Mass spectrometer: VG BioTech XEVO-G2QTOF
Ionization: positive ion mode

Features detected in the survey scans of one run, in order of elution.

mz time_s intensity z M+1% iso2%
440.985 93 3.5e2 - - -
165.054 93 4.6e2 - - -
394.991 93 3.6e2 - - -
136.075 93 3.2e2 - - -
263.958 93 6.5e2 - - -
215.018 93 5.7e2 - - -
394.985 94 4.4e2 - - -
291.947 94 3.1e2 - - -
263.953 94 5.4e2 - - -
263.965 94 3.6e2 - - -
148.059 94 5.2e2 - - -
437.967 96 5.1e2 - - -
291.953 96 3.2e2 - - -
335.946 96 4.9e2 - - -
142.122 96 4.4e2 - - -
202.953 96 3.5e2 - - -
130.022 96 3.6e2 - - -
438.976 96 3.2e2 - - -
263.958 96 5.6e2 - - -
393.975 97 6.9e2 - - -
198.149 97 3.0e2 - - -
190.068 97 3.5e2 - - -
172.098 97 3.5e2 - - -
263.956 97 5.2e2 - - -
182.086 98 3.3e2 - - -
393.987 98 5.8e2 - - -
393.981 99 4.7e2 - - -
148.062 99 3.2e2 - - -
263.956 99 4.7e2 - - -
182.086 99 5.6e2 - - -
190.072 100 4.8e2 - - -
202.950 100 3.8e2 1 15 -
148.060 100 4.4e2 - - -
128.950 100 5.5e2 - - -
202.955 100 3.8e2 - - -
263.959 101 3.3e2 - - -
202.947 101 3.1e2 - - -
165.055 101 4.1e2 - - -
201.955 101 3.9e2 - - -
113.965 102 3.6e2 - - -
141.958 102 6.9e2 - - -
186.114 102 3.3e2 - - -
172.061 102 4.6e2 - - -
308.093 103 7.3e2 - - -
172.058 103 3.8e2 - - -
190.070 103 6.5e2 - - -
148.061 103 4.5e2 - - -
201.959 103 3.3e2 - - -
190.072 104 6.6e2 - - -
172.061 104 5.0e2 - - -
202.951 104 3.8e2 - - -
186.113 104 6.2e2 1 21 -
136.071 104 3.4e2 - - -
190.069 104 6.6e2 - - -
241.155 104 3.5e2 - - -
319.984 104 3.0e2 - - -
308.089 105 9.0e2 - - -
230.990 105 3.1e2 - - -
202.952 105 3.9e2 - - -
277.067 105 4.6e2 - - -
221.092 105 6.6e2 - - -
198.149 106 8.8e2 - - -
183.082 106 3.8e2 - - -
111.006 106 3.6e2 - - -
157.013 106 6.5e2 - - -
307.087 106 3.6e2 - - -
147.042 107 4.1e2 - - -
166.070 107 3.5e2 - - -
175.085 108 6.1e2 - - -
221.094 108 7.3e2 - - -
142.122 108 5.3e2 1 12 -
157.013 108 5.0e2 - - -
111.008 108 4.1e2 - - -
200.164 108 5.3e2 - - -
221.090 109 5.2e2 - - -
170.045 109 3.3e2 - - -
202.953 109 3.1e2 - - -
157.010 110 4.1e2 - - -
307.592 110 3.0e2 - - -
308.092 110 5.6e2 - - -
176.036 110 3.0e2 - - -
142.119 111 3.2e2 - - -
141.959 111 4.5e2 - - -
202.177 112 3.4e2 - - -
133.105 112 7.9e2 - - -
176.038 112 3.2e2 - - -
202.180 113 4.2e2 - - -
184.132 113 3.4e2 - - -
198.150 113 3.9e2 - - -
202.951 113 4.7e2 - - -
307.080 113 4.0e2 - - -
202.181 114 8.1e2 - - -
269.150 114 4.6e2 - - -
308.088 114 4.2e2 - - -
268.104 114 4.8e2 - - -
128.950 114 4.8e2 - - -
201.168 114 4.3e2 - - -
157.014 114 3.2e2 - - -
152.057 115 7.4e2 - - -
130.965 115 6.3e2 - - -
142.123 115 8.5e2 - - -
128.948 115 4.6e2 - - -
140.107 115 3.7e2 - - -
166.086 115 3.4e2 - - -
284.103 115 3.2e2 - - -
147.027 116 3.6e2 - - -
130.968 116 5.8e2 - - -
308.091 116 3.1e2 - - -
476.118 116 7.2e2 - - -
202.173 116 3.8e2 - - -
141.958 116 5.2e2 - - -
166.085 117 4.2e2 - - -
130.049 117 3.1e2 - - -
476.125 118 5.6e2 1 31 -
132.101 118 3.6e2 - - -
476.117 118 4.0e2 - - -
308.090 118 3.8e2 - - -
163.038 118 3.4e2 - - -
326.141 119 3.2e2 - - -
166.089 119 4.4e2 - - -
308.094 120 4.5e2 - - -
197.080 120 3.4e2 - - -
186.958 120 3.3e2 - - -
202.950 120 5.9e2 - - -
476.123 120 5.0e2 - - -
186.955 120 3.2e2 - - -
128.951 120 5.4e2 1 17 -
175.087 121 7.8e2 - - -
139.002 121 4.1e2 - - -
182.986 121 3.4e2 - - -
147.030 121 3.0e2 - - -
120.082 122 3.2e2 - - -
476.123 122 6.7e2 - - -
166.085 122 5.7e2 - - -
169.977 122 3.4e2 - - -
163.085 123 4.9e2 - - -
476.123 123 8.1e2 - - -
152.077 123 4.1e2 - - -
202.950 124 4.4e2 - - -
166.084 124 5.6e2 - - -
186.957 124 4.6e2 - - -
139.003 124 3.4e2 - - -
605.238 124 6.6e2 - - -
166.088 124 5.3e2 1 17 -
303.084 125 5.6e2 - - -
120.080 125 4.6e2 - - -
538.129 125 5.2e2 - - -
113.963 125 3.2e2 - - -
251.140 125 4.3e2 - - -
467.047 127 3.3e2 - - -
181.066 127 4.0e2 - - -
202.955 127 3.3e2 - - -
181.063 128 6.0e2 - - -
606.237 128 4.2e2 1 19 -
286.141 128 8.2e2 - - -
88.114 128 3.4e2 - - -
88.111 128 3.2e2 - - -
150.073 128 3.8e2 - - -
181.067 129 5.6e2 - - -
111.020 129 3.1e2 - - -
382.190 129 3.7e2 - - -
127.071 129 7.7e2 - - -
181.061 129 4.9e2 - - -
130.966 129 5.4e2 - - -
467.050 130 4.1e2 - - -
409.047 130 3.4e2 - - -
166.087 130 4.2e2 - - -
353.087 130 3.7e2 - - -
202.954 130 3.7e2 - - -
409.055 130 3.3e2 - - -
426.023 130 3.3e2 - - -
606.239 130 4.1e2 - - -
253.155 130 3.2e2 - - -
182.985 130 3.0e2 - - -
467.047 131 3.1e2 - - -
193.070 131 7.2e2 - - -
157.049 131 3.1e2 - - -
139.038 131 3.2e2 - - -
129.017 131 5.4e2 - - -
250.130 132 3.2e2 - - -
130.966 132 6.0e2 - - -
202.951 133 3.4e2 - - -
235.114 133 3.2e2 - - -
232.100 133 3.3e2 - - -
427.210 134 3.2e2 1 25 -
249.124 134 8.6e2 - - -
125.064 134 3.2e2 - - -
141.961 134 3.7e2 - - -
138.055 134 5.0e2 - - -
186.958 135 4.0e2 - - -
169.975 135 3.3e2 - - -
355.097 135 5.3e2 - - -
209.090 135 3.8e2 - - -
209.093 135 3.3e2 - - -
355.101 136 3.5e2 - - -
193.065 136 3.6e2 - - -
192.065 136 5.2e2 - - -
163.041 136 4.0e2 - - -
158.070 137 5.7e2 2 25 -
141.959 137 3.9e2 - - -
182.988 137 3.3e2 - - -
103.054 137 4.6e2 - - -
245.064 137 3.6e2 - - -
149.066 137 3.3e2 - - -
169.975 137 3.2e2 - - -
252.138 137 3.7e2 - - -
135.068 138 8.5e2 - - -
192.073 138 3.4e2 - - -
245.060 138 3.1e2 - - -
197.088 138 3.3e2 - - -
163.039 138 3.1e2 - - -
237.088 139 6.0e2 - - -
237.085 139 6.0e2 - - -
129.023 139 3.2e2 - - -
169.977 139 3.1e2 - - -
130.050 140 3.1e2 - - -
171.149 140 3.6e2 - - -
221.090 140 3.3e2 - - -
171.993 141 3.2e2 - - -
169.980 141 3.1e2 - - -
589.250 141 3.2e2 - - -
111.022 141 3.4e2 - - -
129.018 141 3.4e2 - - -
202.951 141 5.6e2 - - -
605.246 141 3.3e2 - - -
129.023 141 3.1e2 - - -
171.992 142 3.0e2 - - -
186.956 142 3.9e2 - - -
128.951 142 4.9e2 - - -
483.195 142 4.4e2 - - -
605.227 143 4.0e2 - - -
371.079 143 3.1e2 - - -
202.948 143 4.1e2 - - -
221.090 143 4.6e2 - - -
373.117 143 4.0e2 1 16 -
171.065 144 4.9e2 - - -
373.108 144 3.4e2 - - -
157.053 144 3.1e2 - - -
355.100 144 3.0e2 - - -
110.019 144 3.5e2 - - -
141.956 144 3.5e2 - - -
141.958 144 3.8e2 - - -
258.077 144 3.2e2 - - -
250.126 144 5.4e2 - - -
249.123 144 5.8e2 - - -
258.073 145 3.7e2 - - -
184.097 145 5.4e2 - - -
235.112 145 3.3e2 - - -
265.116 146 3.1e2 - - -
128.950 146 4.2e2 - - -
139.038 146 4.1e2 - - -
371.098 147 4.0e2 - - -
155.034 147 3.0e2 - - -
250.129 147 6.8e2 - - -
373.113 147 4.2e2 - - -
203.139 147 8.0e2 - - -
605.229 147 6.8e2 - - -
153.055 147 3.7e2 - - -
605.235 147 8.1e2 - - -
355.102 147 7.7e2 - - -
157.049 148 3.2e2 - - -
283.172 148 4.8e2 - - -
606.239 148 4.0e2 - - -
253.146 148 3.7e2 - - -
128.950 148 5.6e2 - - -
202.953 148 3.6e2 - - -
139.038 148 3.2e2 - - -
129.018 150 4.3e2 - - -
220.115 150 4.2e2 - - -
147.044 150 3.4e2 - - -
218.116 151 3.0e2 - - -
169.976 151 4.4e2 - - -
202.951 152 3.7e2 - - -
110.019 152 3.3e2 - - -
129.018 152 3.6e2 - - -
141.958 152 3.2e2 - - -
130.966 152 7.1e2 - - -
110.021 152 3.8e2 - - -
153.055 153 5.4e2 - - -
137.060 153 3.3e2 - - -
111.020 153 3.4e2 - - -
110.018 153 4.5e2 - - -
202.950 153 3.3e2 - - -
139.037 154 4.3e2 - - -
335.108 154 4.5e2 1 21 -
168.065 155 4.8e2 - - -
171.995 155 3.6e2 - - -
342.213 155 5.2e2 - - -
135.100 155 3.6e2 - - -
163.039 155 4.0e2 - - -
146.117 155 3.4e2 - - -
139.041 156 3.1e2 - - -
202.952 156 3.1e2 - - -
110.021 156 4.7e2 - - -
646.258 156 4.1e2 - - -
484.205 156 5.5e2 - - -
163.036 156 5.2e2 - - -
1014.359 156 4.8e2 - - -
207.065 156 4.6e2 - - -
182.985 157 3.9e2 - - -
186.957 157 3.8e2 - - -
193.067 158 3.4e2 - - -
803.119 158 5.7e2 - - -
711.213 158 6.3e2 1 21 -
111.020 159 4.6e2 - - -
708.183 159 3.3e2 - - -
747.151 159 6.9e2 1 33 -
141.958 159 3.4e2 - - -
726.230 159 5.3e2 - - -
516.126 159 8.5e2 - - -
705.166 159 7.9e2 - - -
803.133 159 6.9e2 - - -
137.060 159 5.8e2 - - -
518.137 159 6.5e2 - - -
500.125 159 3.3e2 - - -
735.651 159 5.6e2 - - -
130.969 159 4.4e2 - - -
164.043 159 3.5e2 - - -
454.171 159 4.7e2 - - -
736.176 159 3.4e2 - - -
706.162 159 4.5e2 - - -
516.138 160 5.9e2 - - -
1417.378 160 5.5e2 1 52 40
518.156 160 3.2e2 - - -
518.129 160 5.9e2 - - -
804.140 160 5.3e2 - - -
706.175 160 4.7e2 - - -
723.181 160 4.7e2 - - -
142.088 160 4.1e2 - - -
242.134 160 8.8e2 - - -
736.153 160 4.8e2 - - -
500.126 160 3.8e2 - - -
726.215 160 3.2e2 - - -
223.134 160 3.9e2 - - -
1415.386 160 3.3e2 - - -
323.055 161 4.1e2 - - -
747.142 161 4.1e2 - - -
1418.413 161 3.0e2 1 54 -
708.203 161 3.9e2 - - -
973.341 161 3.2e2 - - -
736.163 161 5.0e2 - - -
619.254 161 3.5e2 - - -
804.153 161 3.2e2 - - -
690.263 161 3.0e2 1 58 -
249.126 161 3.5e2 - - -
202.954 161 3.2e2 - - -
724.197 161 3.8e2 - - -
708.171 161 3.6e2 - - -
971.325 161 3.4e2 - - -
705.148 161 8.7e2 1 37 -
178.059 161 7.2e2 1 15 -
341.053 161 3.2e2 - - -
499.137 161 3.9e2 - - -
287.114 161 3.9e2 - - -
499.124 162 6.3e2 - - -
141.958 162 3.6e2 - - -
235.146 163 6.9e2 - - -
707.168 163 5.5e2 - - -
515.104 163 4.3e2 - - -
803.137 163 4.7e2 - - -
110.020 163 4.1e2 - - -
198.148 163 3.9e2 - - -
808.129 163 3.3e2 - - -
307.168 164 5.5e2 - - -
402.576 164 3.4e2 - - -
762.108 164 4.0e2 - - -
619.249 164 4.8e2 1 38 -
808.114 164 5.9e2 - - -
169.977 164 3.5e2 - - -
169.048 164 5.6e2 - - -
235.142 164 3.6e2 - - -
711.187 164 3.5e2 1 35 -
517.153 164 8.9e2 - - -
747.149 164 7.2e2 - - -
289.112 164 3.5e2 - - -
307.175 165 6.1e2 - - -
251.138 165 5.1e2 - - -
171.992 165 3.3e2 - - -
307.162 165 4.7e2 - - -
619.255 165 4.5e2 - - -
803.119 165 4.1e2 - - -
251.142 165 3.9e2 - - -
515.133 165 3.7e2 - - -
355.093 165 6.0e2 1 37 -
727.213 165 4.2e2 - - -
808.134 165 3.6e2 - - -
747.161 166 8.2e2 - - -
402.577 166 5.8e2 1 43 -
808.104 166 3.8e2 - - -
726.235 166 7.4e2 - - -
296.190 166 5.9e2 - - -
762.104 166 4.5e2 - - -
803.134 166 4.4e2 - - -
660.175 166 4.3e2 - - -
518.152 166 4.8e2 - - -
726.208 166 4.2e2 - - -
273.062 166 8.4e2 - - -
307.171 166 5.5e2 - - -
382.062 166 3.0e2 - - -
273.058 166 6.6e2 - - -
